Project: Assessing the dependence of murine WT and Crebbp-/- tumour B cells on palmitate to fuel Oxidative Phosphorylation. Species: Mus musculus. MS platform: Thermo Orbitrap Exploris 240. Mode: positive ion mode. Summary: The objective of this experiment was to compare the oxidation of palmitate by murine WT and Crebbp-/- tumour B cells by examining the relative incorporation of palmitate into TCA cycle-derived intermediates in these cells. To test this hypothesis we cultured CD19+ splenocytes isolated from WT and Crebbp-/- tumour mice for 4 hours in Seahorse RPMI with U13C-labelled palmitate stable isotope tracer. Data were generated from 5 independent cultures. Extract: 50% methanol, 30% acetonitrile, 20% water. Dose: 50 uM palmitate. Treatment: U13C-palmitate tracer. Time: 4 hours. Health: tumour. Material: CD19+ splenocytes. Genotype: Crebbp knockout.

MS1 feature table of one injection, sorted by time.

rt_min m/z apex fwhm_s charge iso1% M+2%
9.98 823.763 9.7e4 19 - - -
10.00 617.948 3.9e5 19 - - -
10.00 212.089 3.8e5 12 - - -
10.01 100.077 1.3e5 4 - - -
10.01 705.797 1.3e5 20 - - -
10.01 458.182 9.6e4 52 - - -
10.03 247.094 4.1e5 59 - - -
10.03 618.324 2.0e5 14 - - -
10.03 102.091 5.2e4 245 - - -
10.06 404.026 3.5e5 13 1 14 -
10.06 706.370 2.5e5 6 - - -
10.06 426.008 8.4e4 10 - - -
10.06 212.139 6.4e4 12 - - -
10.08 198.120 2.7e5 74 2 34 -
10.08 291.082 9.7e4 8 - - -
10.09 823.930 6.7e4 27 - - -
10.09 379.916 6.2e4 34 - - -
10.09 208.133 5.2e4 186 - - -
10.12 300.984 8.6e4 101 - - -
10.12 397.165 5.3e4 19 - - -
10.15 410.031 8.0e4 90 - - -
10.17 212.088 3.8e5 28 - - -
10.17 275.935 1.6e5 104 - - -
10.17 746.099 1.1e5 9 - - -
10.17 354.867 7.6e4 55 - - -
10.19 259.957 7.4e4 102 - - -
10.20 613.160 1.7e5 9 1 22 -
10.20 590.090 1.2e5 9 - - -
10.20 425.179 5.8e4 142 - - -
10.22 212.090 4.5e5 19 - - -
10.22 206.117 1.0e5 43 - - -
10.22 262.907 9.7e4 31 - - -
10.23 424.187 9.2e4 125 - - -
10.25 452.013 6.9e4 55 - - -
10.26 100.112 1.8e5 397 - - -
10.30 161.107 5.3e5 199 - - -
10.31 76.076 6.2e4 24 - - -
10.31 714.977 5.9e4 5 - - -
10.33 338.342 6.5e4 166 - - -
10.34 357.925 5.7e4 7 - - -
10.36 142.939 1.3e5 8 - - -
10.36 218.975 7.0e4 8 - - -
10.36 249.072 6.8e4 7 - - -
10.36 373.902 6.1e4 8 - - -
10.36 275.925 5.5e4 10 - - -
10.37 212.100 8.5e5 8 - - -
10.37 212.103 4.0e5 4 - - -
10.37 354.027 9.0e4 8 - - -
10.41 621.695 2.3e5 37 - - -
10.42 199.128 8.6e4 50 - - -
10.42 714.560 5.4e4 5 - - -
10.44 710.794 9.7e4 37 - - -
10.44 710.937 6.2e4 32 - - -
10.45 828.925 1.1e5 6 - - -
10.47 828.591 2.6e5 37 - - -
10.47 710.651 1.6e5 22 1 36 -
10.47 142.086 6.6e4 184 - - -
10.48 244.118 5.7e4 148 - - -
10.50 621.570 3.6e5 39 - - -
10.50 621.946 1.1e5 31 - - -
10.52 710.365 4.8e5 45 - - -
10.52 523.972 8.3e4 18 - - -
10.52 712.082 5.9e4 18 - - -
10.53 827.755 2.3e5 42 - - -
10.53 92.071 1.1e5 276 - - -
10.53 829.092 7.9e4 9 - - -
10.53 715.061 5.7e4 17 - - -
10.55 203.150 6.8e5 11 1 8 -
10.55 621.194 4.3e5 31 - - -
10.55 709.648 3.4e5 36 - - -
10.55 710.508 3.1e5 38 - - -
10.55 828.758 2.1e5 10 - - -
10.55 226.180 7.3e4 165 - - -
10.55 106.086 5.4e4 77 - - -
10.56 710.221 8.5e5 49 - - -
10.56 444.032 5.2e5 18 1 15 -
10.56 621.444 4.8e5 30 - - -
10.56 502.003 3.2e5 21 1 25 -
10.56 484.976 2.0e5 18 1 29 19
10.56 310.009 7.6e4 9 - - -
10.56 506.945 7.0e4 24 1 46 -
10.58 710.078 1.0e6 42 - - -
10.58 827.923 5.0e5 33 3 128 -
10.58 621.068 2.6e5 5 - - -
10.58 466.014 1.1e5 19 - - -
10.59 506.958 1.2e5 21 1 31 -
10.59 300.892 7.5e4 82 - - -
10.59 212.052 7.1e4 49 - - -
10.61 828.424 4.3e5 43 1 9 -
10.61 504.009 7.9e4 14 - - -
10.63 621.820 1.6e5 16 - - -
10.63 714.894 1.0e5 24 - - -
10.63 711.368 6.0e4 10 - - -
10.64 709.792 8.2e5 42 - - -
10.64 621.319 5.1e5 30 - - -
10.64 423.183 5.1e5 190 - - -
10.64 256.890 5.2e4 116 - - -
10.66 714.476 9.3e4 19 2 116 -
10.66 606.085 8.1e4 8 - - -
10.66 486.281 7.6e4 88 - - -
10.66 711.940 5.8e4 21 - - -
10.67 828.090 5.4e5 51 - - -
10.67 215.094 1.9e5 91 - - -
10.67 185.112 7.3e4 26 - - -
10.69 177.958 1.1e5 220 - - -
10.69 622.071 5.5e4 20 - - -
10.71 226.994 2.4e5 8 - - -
10.72 218.984 2.6e5 236 - - -
10.72 714.727 1.7e5 10 - - -
10.74 297.917 7.6e4 48 - - -
10.74 857.470 5.4e4 17 - - -
10.75 714.643 2.0e5 18 - - -
10.75 164.128 1.6e5 13 - - -
10.75 713.089 5.4e4 30 - - -
10.77 212.090 3.7e5 10 - - -
10.80 779.519 1.1e5 27 - - -
10.82 779.610 1.2e5 16 - - -
10.82 857.371 6.4e4 27 - - -
10.82 712.366 5.8e4 11 - - -
10.88 779.701 8.0e4 16 - - -
10.88 214.647 6.2e4 13 - - -
10.88 659.749 6.2e4 9 - - -
10.93 714.560 1.6e5 4 - - -
10.95 203.007 2.7e5 161 - - -
10.95 714.476 1.2e5 11 3 161 -
10.95 715.061 5.9e4 14 - - -
10.96 189.160 1.1e6 11 1 12 -
10.98 281.939 6.6e4 88 - - -
10.98 185.128 6.6e4 15 - - -
10.98 315.301 6.1e4 187 - - -
10.98 617.823 5.4e4 11 - - -
10.99 369.250 1.0e5 11 - - -
11.01 483.992 1.0e5 33 - - -
11.01 659.825 6.5e4 7 - - -
11.02 779.428 8.7e4 31 - - -
11.06 220.926 7.7e4 80 - - -
11.07 142.948 1.8e5 160 - - -
11.09 179.128 1.2e5 10 - - -
11.11 357.250 2.0e5 14 - - -
11.12 212.089 4.0e5 44 - - -
11.12 89.071 5.3e4 247 - - -
11.14 315.159 3.4e5 119 - - -
11.14 382.201 1.5e5 89 - - -
11.14 201.973 1.3e5 124 - - -
11.17 779.793 1.0e5 25 - - -
11.19 202.647 5.4e4 13 - - -
11.22 598.068 1.1e5 9 - - -
11.25 354.036 1.3e5 129 - - -
11.31 133.097 1.6e5 13 1 17 -
11.31 779.610 7.8e4 5 - - -
11.31 706.226 5.4e4 15 - - -
11.33 212.088 3.5e5 16 - - -
11.33 243.158 6.1e4 14 - - -
11.33 348.019 5.3e4 52 - - -
11.35 100.078 8.3e4 14 - - -
11.38 779.702 6.5e4 9 - - -
11.44 194.085 8.0e5 31 - - -
11.44 618.199 5.5e4 28 - - -
11.46 523.998 1.5e5 32 - - -
11.47 618.074 8.5e4 3 - - -
11.51 217.950 1.5e5 231 - - -
11.52 100.077 1.2e5 10 - - -
11.59 332.041 5.9e4 89 - - -
11.59 706.083 5.3e4 9 - - -
11.60 212.089 3.4e5 18 - - -
11.60 212.138 5.8e4 13 - - -
11.62 176.924 6.8e4 91 - - -
11.62 618.073 6.1e4 21 - - -
11.65 706.226 5.4e4 10 - - -
11.65 710.795 5.2e4 12 - - -
11.67 215.094 1.4e5 11 - - -
11.72 124.041 5.9e4 27 - - -
11.73 100.077 1.4e5 5 - - -
11.73 255.098 9.4e4 14 - - -
11.76 261.121 8.1e4 99 - - -
11.81 216.632 5.7e4 8 - - -
11.86 223.955 6.2e4 125 - - -
11.89 246.181 4.9e5 12 - - -
11.91 621.820 6.2e4 9 - - -
11.91 212.138 5.4e4 19 - - -
11.99 212.088 3.9e5 30 - - -
11.99 212.108 6.6e4 61 - - -
12.01 198.905 7.1e4 243 - - -
12.02 354.023 7.0e4 40 - - -
12.02 212.139 5.8e4 10 - - -
12.04 405.200 3.1e5 109 - - -
12.05 706.083 5.6e4 6 - - -
12.10 194.085 9.4e5 25 - - -
12.10 277.199 8.3e4 350 - - -
12.14 343.165 7.9e4 45 - - -
12.14 251.054 6.4e4 37 - - -
12.17 358.201 2.3e5 10 1 15 -
12.19 621.569 9.3e4 6 - - -
12.19 130.086 7.5e4 27 - - -
12.20 147.113 3.5e5 11 1 9 -
12.20 193.095 7.3e4 49 - - -
12.22 250.051 5.7e5 77 - - -
12.22 123.040 4.1e5 144 1 12 -
12.22 84.081 6.3e4 16 - - -
12.23 128.071 6.2e4 139 - - -
